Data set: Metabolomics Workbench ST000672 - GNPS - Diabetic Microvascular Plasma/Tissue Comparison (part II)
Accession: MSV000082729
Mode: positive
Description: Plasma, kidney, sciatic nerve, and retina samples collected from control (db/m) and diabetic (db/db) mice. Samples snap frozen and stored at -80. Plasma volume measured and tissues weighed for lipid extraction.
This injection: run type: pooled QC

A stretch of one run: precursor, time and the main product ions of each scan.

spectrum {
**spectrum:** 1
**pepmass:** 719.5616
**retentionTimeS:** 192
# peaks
234.2027 : 2 / 301.1451 : 7 / 329.2421 : 13 /
375.2736 : 10 / 413.2680 : 70 / 604.5292 : 5 /
719.5640 : 100
}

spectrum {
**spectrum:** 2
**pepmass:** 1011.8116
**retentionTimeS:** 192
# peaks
309.2088 : 8 / 383.2545 : 3 / 667.5164 : 97 /
727.5325 : 14 / 951.7765 : 4 / 951.8101 : 5 /
1011.8126 : 100
}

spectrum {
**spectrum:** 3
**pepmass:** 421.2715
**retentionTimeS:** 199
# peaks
112.9984 : 17 / 113.0072 : 2 / 169.0255 : 100 /
180.9747 : 3 / 257.0004 : 9 / 269.9853 : 6 /
314.0032 : 6 / 326.0486 : 17 / 338.9605 : 6 /
338.9956 : 8 / 361.0082 : 7
}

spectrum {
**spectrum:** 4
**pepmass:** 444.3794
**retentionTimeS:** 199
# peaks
59.0635 : 28 / 88.1110 : 2 / 121.0690 : 1 /
165.0882 : 2 / 175.9237 : 2 / 209.1184 : 2 /
315.1777 : 3 / 324.2255 : 3 / 384.2531 : 13 /
427.2938 : 4 / 444.3756 : 100
}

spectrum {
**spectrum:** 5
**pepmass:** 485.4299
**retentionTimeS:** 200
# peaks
55.0570 : 3 / 83.0914 : 5 / 88.1196 : 4 /
100.1129 : 39 / 324.2326 : 20 / 425.3296 : 11 /
444.2591 : 25 / 485.4305 : 100
}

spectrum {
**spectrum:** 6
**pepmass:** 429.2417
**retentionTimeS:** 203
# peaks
59.0614 : 1 / 85.0302 : 1 / 88.1157 : 3 /
101.1139 : 1 / 102.1312 : 2 / 115.0841 : 1 /
165.0838 : 1 / 248.8762 : 1 / 250.9988 : 1 /
264.8611 : 1 / 272.1613 : 2 / 281.0103 : 1 /
306.8869 : 1 / 306.9116 : 1 / 308.9214 : 1 /
308.9599 : 1 / 309.2055 : 1 / 324.9410 : 1 /
324.9804 : 1 / 332.8515 : 1 / 368.9068 : 1 /
368.9672 : 2 / 368.9901 : 2 / 369.0033 : 1 /
369.1521 : 1 / 383.3376 : 2 / 392.8937 : 1 /
394.2483 : 1 / 394.3792 : 1 / 429.2390 : 100
}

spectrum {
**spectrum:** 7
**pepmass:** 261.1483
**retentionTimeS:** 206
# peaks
54.9897 : 4 / 98.9746 : 100 / 99.9798 : 23 /
101.9485 : 7 / 140.0031 : 52 / 140.9977 : 43 /
141.0361 : 12 / 141.0480 : 12 / 158.9934 : 12 /
160.0053 : 24 / 160.0341 : 27 / 201.0149 : 37 /
201.0690 : 14
}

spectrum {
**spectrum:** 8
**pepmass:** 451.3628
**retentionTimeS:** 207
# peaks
59.0634 : 100 / 59.0770 : 16 / 60.0678 : 16 /
60.0849 : 25 / 88.1147 : 15 / 149.0269 : 25 /
391.0864 : 24 / 392.2861 : 35
}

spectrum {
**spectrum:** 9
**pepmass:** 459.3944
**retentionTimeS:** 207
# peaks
59.0615 : 26 / 190.9413 : 7 / 285.1608 : 4 /
294.9668 : 2 / 338.9713 : 5 / 396.9502 : 3 /
398.9831 : 3 / 399.2989 : 8 / 399.3172 : 5 /
441.1863 : 5 / 459.3930 : 100
}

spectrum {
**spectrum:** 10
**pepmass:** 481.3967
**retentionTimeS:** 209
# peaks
59.0634 : 11 / 88.1117 : 98 / 88.1205 : 61 /
89.1149 : 39 / 257.0016 : 22 / 340.2989 : 77 /
413.2697 : 28 / 421.3037 : 95 / 423.3282 : 43 /
452.3195 : 44 / 464.4002 : 15 / 464.4214 : 100
}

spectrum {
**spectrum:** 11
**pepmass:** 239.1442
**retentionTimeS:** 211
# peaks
59.0522 : 4 / 67.0223 : 1 / 77.0337 : 1 /
77.0420 : 1 / 84.0813 : 5 / 88.1129 : 1 /
95.0890 : 1 / 105.0342 : 11 / 110.0225 : 5 /
113.0310 : 1 / 113.0460 : 1 / 114.0258 : 2 /
127.0536 : 10 / 127.0850 : 2 / 128.0423 : 1 /
138.0163 : 1 / 138.0967 : 1 / 152.0712 : 4 /
154.0834 : 2 / 154.0979 : 4 / 155.0436 : 6 /
155.0816 : 2 / 155.1001 : 1 / 163.0760 : 25 /
165.0526 : 1 / 169.0953 : 4 / 170.0836 : 7 /
180.0878 : 1 / 181.0978 : 2 / 194.9261 : 5 /
197.0954 : 23 / 197.1469 : 2 / 197.1542 : 2 /
211.1415 : 2 / 221.1593 : 2 / 239.1422 : 100
}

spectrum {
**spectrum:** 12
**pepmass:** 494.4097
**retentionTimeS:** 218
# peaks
60.0868 : 4 / 85.0393 : 3 / 88.1144 : 4 /
102.1278 : 45 / 103.1326 : 24 / 104.0702 : 3 /
104.1048 : 3 / 104.1336 : 3 / 109.0971 : 2 /
155.0120 : 27 / 322.3451 : 35 / 323.3346 : 8 /
340.3580 : 14 / 352.1239 : 2 / 364.1700 : 2 /
385.0344 : 4 / 420.3231 : 3 / 459.3652 : 4 /
475.7941 : 5 / 476.3442 : 10 / 477.3034 : 7 /
477.3345 : 100 / 494.4116 : 74
}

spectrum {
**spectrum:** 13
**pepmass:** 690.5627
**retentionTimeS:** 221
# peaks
105.0730 : 1 / 184.0683 : 1 / 300.2158 : 2 /
381.3037 : 1 / 413.2066 : 1 / 433.2250 : 2 /
505.3103 : 1 / 510.4627 : 2 / 528.4653 : 2 /
551.2614 : 1 / 551.2845 : 1 / 552.2822 : 1 /
553.2690 : 1 / 553.2913 : 1 / 575.5017 : 12 /
630.3662 : 1 / 630.5150 : 2 / 630.5454 : 4 /
673.2886 : 1 / 673.3351 : 4 / 673.3582 : 2 /
690.5658 : 100
}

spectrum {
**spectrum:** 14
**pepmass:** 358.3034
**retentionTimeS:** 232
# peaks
88.1125 : 4 / 98.9786 : 3 / 152.0609 : 4 /
165.0712 : 2 / 167.0864 : 2 / 215.0292 : 3 /
228.0982 : 3 / 229.0333 : 2 / 229.0446 : 2 /
247.0493 : 4 / 247.0670 : 2 / 256.9636 : 32 /
297.9791 : 2 / 297.9969 : 3 / 313.1768 : 3 /
340.0043 : 3 / 341.0933 : 100 / 341.2052 : 2 /
358.3083 : 38
}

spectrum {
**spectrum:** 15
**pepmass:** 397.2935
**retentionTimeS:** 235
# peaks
84.0789 : 8 / 88.1123 : 8 / 155.0331 : 13 /
173.0429 : 25 / 216.9535 : 19 / 285.1603 : 18 /
285.1782 : 7 / 397.2900 : 100
}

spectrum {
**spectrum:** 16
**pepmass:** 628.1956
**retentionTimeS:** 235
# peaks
73.0464 : 2 / 149.0453 : 3 / 207.0303 : 7 /
223.0655 : 20 / 241.0735 : 6 / 248.9889 : 2 /
265.0217 : 3 / 266.9986 : 24 / 281.0543 : 25 /
297.0812 : 9 / 341.0172 : 32 / 355.0711 : 94 /
371.1032 : 88 / 389.1192 : 6 / 429.0825 : 16 /
429.1000 : 4 / 445.1105 : 11 / 445.1298 : 11 /
445.1569 : 2 / 489.0622 : 4 / 593.1528 : 10 /
611.1540 : 6 / 611.1802 : 2 / 628.1971 : 100
}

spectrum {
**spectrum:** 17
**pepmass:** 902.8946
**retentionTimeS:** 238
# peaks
689.2394 : 2 / 767.2878 : 5 / 768.2908 : 5 /
807.3204 : 4 / 808.3214 : 4 / 885.3657 : 50 /
886.3681 : 100 / 887.3718 : 3
}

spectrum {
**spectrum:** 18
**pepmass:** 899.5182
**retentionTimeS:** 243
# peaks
885.4275 : 3 / 890.3624 : 10 / 891.3750 : 100 /
892.3368 : 7 / 892.3747 : 20 / 896.4716 : 2
}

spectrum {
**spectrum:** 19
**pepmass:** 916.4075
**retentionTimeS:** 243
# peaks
649.2075 : 7 / 767.2828 : 7 / 767.3035 : 4 /
768.2826 : 3 / 807.3020 : 3 / 807.3316 : 2 /
885.3712 : 100 / 886.3717 : 11 / 902.3658 : 5 /
902.3870 : 4 / 907.3399 : 6 / 907.3588 : 9 /
908.3485 : 14 / 909.3261 : 4 / 909.3878 : 3 /
916.4167 : 16
}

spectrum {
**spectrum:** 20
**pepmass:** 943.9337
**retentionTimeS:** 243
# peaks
59.0632 : 15 / 767.2827 : 5 / 807.3265 : 4 /
885.3630 : 100 / 886.3730 : 40 / 887.3690 : 9 /
902.3873 : 9 / 904.3390 : 8 / 904.8378 : 11 /
905.3397 : 30 / 905.8472 : 13 / 943.9247 : 4
}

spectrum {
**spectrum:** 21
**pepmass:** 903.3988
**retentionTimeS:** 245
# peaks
649.2079 : 2 / 650.2139 : 3 / 689.2400 : 2 /
690.2433 : 4 / 767.2884 : 4 / 768.2904 : 11 /
807.3195 : 2 / 808.3217 : 9 / 885.3663 : 17 /
886.3669 : 100 / 887.3704 : 18 / 903.3943 : 11
}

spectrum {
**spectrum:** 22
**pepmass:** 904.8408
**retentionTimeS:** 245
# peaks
691.2445 : 2 / 768.2891 : 3 / 769.2931 : 7 /
809.3243 : 7 / 885.3664 : 21 / 886.3672 : 8 /
887.3715 : 100 / 888.3748 : 13 / 889.3773 : 2
}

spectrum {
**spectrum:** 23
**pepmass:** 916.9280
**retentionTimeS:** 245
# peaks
495.1294 : 3 / 689.2374 : 4 / 767.2665 : 3 /
767.2898 : 9 / 768.2851 : 10 / 768.3118 : 2 /
807.3195 : 6 / 808.3235 : 15 / 885.3607 : 87 /
886.3104 : 4 / 886.3646 : 100 / 887.3569 : 8 /
887.3940 : 5 / 902.3832 : 8 / 902.3965 : 3 /
903.3751 : 4 / 903.4095 : 9 / 904.4126 : 10 /
908.3522 : 10 / 909.3338 : 4 / 909.3646 : 8 /
916.9305 : 3
}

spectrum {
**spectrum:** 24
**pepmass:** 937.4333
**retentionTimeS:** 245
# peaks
767.2966 : 7 / 807.3120 : 4 / 885.3631 : 100 /
886.3654 : 25 / 902.3855 : 12 / 902.4247 : 4 /
937.4318 : 5
}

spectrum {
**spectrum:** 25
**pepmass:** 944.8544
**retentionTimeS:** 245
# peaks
59.0630 : 14 / 649.2228 : 4 / 690.2302 : 7 /
767.2983 : 12 / 807.3395 : 8 / 885.3700 : 100 /
886.3694 : 71 / 887.3795 : 28 / 888.3490 : 6 /
888.3751 : 6 / 902.4015 : 11 / 903.3863 : 13 /
904.3362 : 8 / 904.8529 : 18 / 905.3318 : 8 /
905.8344 : 6 / 905.8601 : 5 / 906.3308 : 6 /
906.3641 : 4 / 907.3345 : 6 / 907.3533 : 8 /
936.3200 : 3 / 936.3481 : 5 / 941.3950 : 8 /
941.4426 : 4 / 944.8662 : 21
}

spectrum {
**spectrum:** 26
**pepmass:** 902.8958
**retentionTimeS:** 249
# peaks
767.2839 : 5 / 768.2913 : 4 / 807.3199 : 3 /
808.3210 : 4 / 885.3661 : 45 / 886.3688 : 100
}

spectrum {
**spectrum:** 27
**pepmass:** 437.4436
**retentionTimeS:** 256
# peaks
57.0721 : 3 / 71.0870 : 2 / 88.1131 : 29 /
100.1129 : 3 / 113.1349 : 2 / 114.1364 : 4 /
149.0232 : 71 / 150.0275 : 25 / 167.0341 : 13 /
168.0360 : 9 / 256.9638 : 5 / 262.1554 : 5 /
279.1536 : 4 / 279.1694 : 2 / 280.1627 : 13 /
336.1771 : 4 / 339.2822 : 3 / 350.3361 : 11 /
354.2043 : 4 / 377.2740 : 11 / 391.2861 : 13 /
392.2875 : 100 / 396.2938 : 5 / 419.2648 : 3 /
420.3088 : 2 / 437.4480 : 45
}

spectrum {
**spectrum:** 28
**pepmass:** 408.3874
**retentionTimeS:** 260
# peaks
71.0873 : 3 / 113.1334 : 2 / 149.0236 : 100 /
167.0332 : 11 / 261.1489 : 4 / 279.1608 : 9 /
391.2850 : 53
}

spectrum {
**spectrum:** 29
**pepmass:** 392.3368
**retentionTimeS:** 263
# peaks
57.0728 : 2 / 71.0878 : 3 / 113.1332 : 2 /
149.0237 : 100 / 150.0267 : 52 / 167.0346 : 12 /
168.0374 : 6 / 279.1608 : 4 / 280.1636 : 6 /
392.3380 : 3
}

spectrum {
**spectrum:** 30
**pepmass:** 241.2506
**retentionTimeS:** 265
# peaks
54.9886 : 7 / 55.0561 : 4 / 85.0399 : 4 /
98.9768 : 100 / 111.1067 : 2 / 127.0836 : 3 /
128.0948 : 2 / 140.0016 : 57 / 140.0368 : 6 /
156.1092 : 2 / 157.0629 : 2 / 157.1119 : 2 /
158.9974 : 10 / 159.0327 : 17 / 159.1162 : 3 /
163.0259 : 2 / 163.0652 : 3 / 172.0949 : 5 /
180.9785 : 79 / 181.0364 : 6 / 181.0611 : 2 /
181.9796 : 2 / 200.0171 : 3 / 200.0588 : 13 /
223.1389 : 5 / 223.2405 : 4 / 223.9761 : 3 /
224.1197 : 3
}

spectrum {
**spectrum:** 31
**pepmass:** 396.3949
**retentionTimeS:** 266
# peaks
59.0630 : 100 / 88.1141 : 3 / 284.1531 : 3 /
338.3434 : 10 / 351.3492 : 4 / 396.3960 : 90
}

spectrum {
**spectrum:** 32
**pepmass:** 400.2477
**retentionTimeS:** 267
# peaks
77.0439 : 2 / 88.1135 : 100 / 98.1002 : 4 /
102.1263 : 5 / 116.1120 : 3 / 121.0649 : 13 /
133.0837 : 5 / 165.0888 : 7 / 199.0714 : 6 /
200.0676 : 6 / 271.1575 : 35 / 299.1514 : 5 /
299.1635 : 2 / 300.1733 : 4 / 311.3143 : 7 /
325.3132 : 4 / 339.9503 : 3 / 339.9718 : 14 /
359.2462 : 5 / 383.2825 : 56 / 400.2515 : 78
}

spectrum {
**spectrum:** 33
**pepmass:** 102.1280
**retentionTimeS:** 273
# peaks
53.0065 : 1 / 58.0675 : 1 / 60.0478 : 40 /
60.0845 : 28 / 102.1295 : 100
}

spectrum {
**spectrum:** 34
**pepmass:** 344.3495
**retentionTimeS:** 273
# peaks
88.1111 : 3 / 98.9863 : 12 / 152.0662 : 5 /
174.9913 : 9 / 215.0259 : 7 / 233.0369 : 8 /
250.9996 : 11 / 251.0464 : 7 / 309.1811 : 4 /
327.0124 : 24 / 327.0775 : 100 / 327.1956 : 4 /
327.2137 : 3 / 344.3510 : 65
}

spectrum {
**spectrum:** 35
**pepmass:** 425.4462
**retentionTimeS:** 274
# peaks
88.0772 : 9 / 88.1140 : 100 / 102.1292 : 7 /
239.1392 : 5 / 240.1476 : 9 / 342.2361 : 4 /
365.2566 : 4 / 408.3463 : 9 / 425.4453 : 38
}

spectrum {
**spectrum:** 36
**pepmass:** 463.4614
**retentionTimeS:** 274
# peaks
58.0666 : 1 / 123.1160 : 5 / 164.9812 : 2 /
179.0004 : 3 / 179.9987 : 7 / 248.0721 : 3 /
324.3243 : 3 / 330.1549 : 2 / 376.1904 : 2 /
390.3793 : 12 / 403.2804 : 7 / 403.2962 : 2 /
427.2590 : 3 / 428.2539 : 69 / 446.1162 : 3 /
446.4280 : 4 / 463.4655 : 100
}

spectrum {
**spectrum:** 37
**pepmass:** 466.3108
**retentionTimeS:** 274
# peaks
119.0866 : 18 / 293.1762 : 7 / 293.1892 : 30 /
371.2423 : 30 / 425.3342 : 4 / 466.3118 : 100
}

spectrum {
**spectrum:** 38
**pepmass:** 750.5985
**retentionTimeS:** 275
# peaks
88.1157 : 3 / 184.0685 : 4 / 184.0832 : 4 /
301.1398 : 3 / 391.2816 : 2 / 413.2323 : 2 /
413.2664 : 100 / 413.3009 : 11 / 565.4842 : 4 /
732.5401 : 4 / 750.5901 : 33
}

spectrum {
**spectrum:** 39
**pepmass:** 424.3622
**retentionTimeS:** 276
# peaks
88.1160 : 11 / 89.0583 : 13 / 133.0795 : 4 /
133.0883 : 8 / 149.0202 : 3 / 239.1499 : 82 /
240.1310 : 2 / 323.2287 : 2 / 325.2784 : 4 /
325.2963 : 4 / 368.2093 : 7 / 407.3258 : 10 /
407.3449 : 21 / 424.3589 : 100
}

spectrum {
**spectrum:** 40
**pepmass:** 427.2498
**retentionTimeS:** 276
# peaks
88.1155 : 2 / 102.1262 : 7 / 164.9836 : 9 /
164.9944 : 5 / 179.0036 : 8 / 180.9926 : 3 /
306.9402 : 5 / 340.2323 : 2 / 344.9805 : 8 /
427.2522 : 100
}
